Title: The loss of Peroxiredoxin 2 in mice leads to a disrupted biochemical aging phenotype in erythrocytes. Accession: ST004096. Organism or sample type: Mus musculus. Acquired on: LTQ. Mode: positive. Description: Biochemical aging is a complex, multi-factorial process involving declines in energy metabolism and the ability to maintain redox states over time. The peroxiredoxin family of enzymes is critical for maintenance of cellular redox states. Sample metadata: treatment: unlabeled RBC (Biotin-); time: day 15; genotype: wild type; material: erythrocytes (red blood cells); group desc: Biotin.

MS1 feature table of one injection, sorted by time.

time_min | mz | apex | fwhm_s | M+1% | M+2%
0.65 | 654.4 | 1.2e4 | 2 | - | -
0.65 | 559.8 | 1.2e4 | 1 | - | -
0.65 | 676.6 | 1.2e4 | 3 | 68 | -
0.65 | 655.4 | 1.2e4 | 2 | - | -
0.65 | 515.7 | 1.1e4 | 1 | - | -
0.65 | 586.7 | 1.1e4 | 2 | - | -
0.65 | 603.7 | 1.1e4 | 1 | - | -
0.65 | 639.6 | 1.1e4 | 2 | - | -
0.65 | 297.0 | 1.0e4 | 2 | - | -
0.65 | 688.7 | 1.0e4 | 3 | - | -
0.65 | 709.6 | 9.9e3 | 2 | - | -
0.65 | 754.5 | 9.7e3 | 2 | - | -
0.65 | 265.1 | 9.6e3 | 2 | - | -
0.65 | 301.2 | 9.5e3 | 2 | - | -
0.65 | 542.6 | 9.3e3 | 3 | - | -
0.65 | 423.8 | 8.8e3 | 2 | - | -
0.65 | 642.0 | 8.8e3 | 3 | - | -
0.65 | 686.8 | 8.6e3 | 3 | - | -
0.65 | 364.9 | 8.5e3 | 2 | - | -
0.65 | 317.0 | 8.4e3 | 3 | - | -
0.65 | 696.4 | 8.4e3 | 3 | - | -
0.65 | 675.6 | 7.6e3 | 3 | - | -
0.65 | 704.7 | 7.3e3 | 3 | - | -
0.65 | 304.1 | 7.1e3 | 2 | - | -
0.65 | 845.4 | 6.6e3 | 2 | - | -
0.65 | 466.9 | 6.5e3 | 2 | - | -
0.65 | 846.6 | 6.1e3 | 3 | - | -
0.65 | 488.8 | 6.0e3 | 1 | - | -
0.66 | 164.1 | 5.4e4 | 2 | - | -
0.66 | 399.1 | 5.0e4 | 1 | - | -
0.66 | 155.1 | 3.7e4 | 6 | - | -
0.66 | 203.1 | 3.5e4 | 1 | - | -
0.66 | 128.1 | 3.3e4 | 2 | - | -
0.66 | 219.1 | 2.9e4 | 5 | - | -
0.66 | 144.1 | 2.5e4 | 3 | - | -
0.66 | 166.1 | 2.2e4 | 2 | - | -
0.66 | 256.9 | 1.9e4 | 3 | - | -
0.66 | 292.1 | 1.9e4 | 3 | - | -
0.66 | 263.1 | 1.5e4 | 3 | - | -
0.66 | 253.1 | 1.5e4 | 2 | - | -
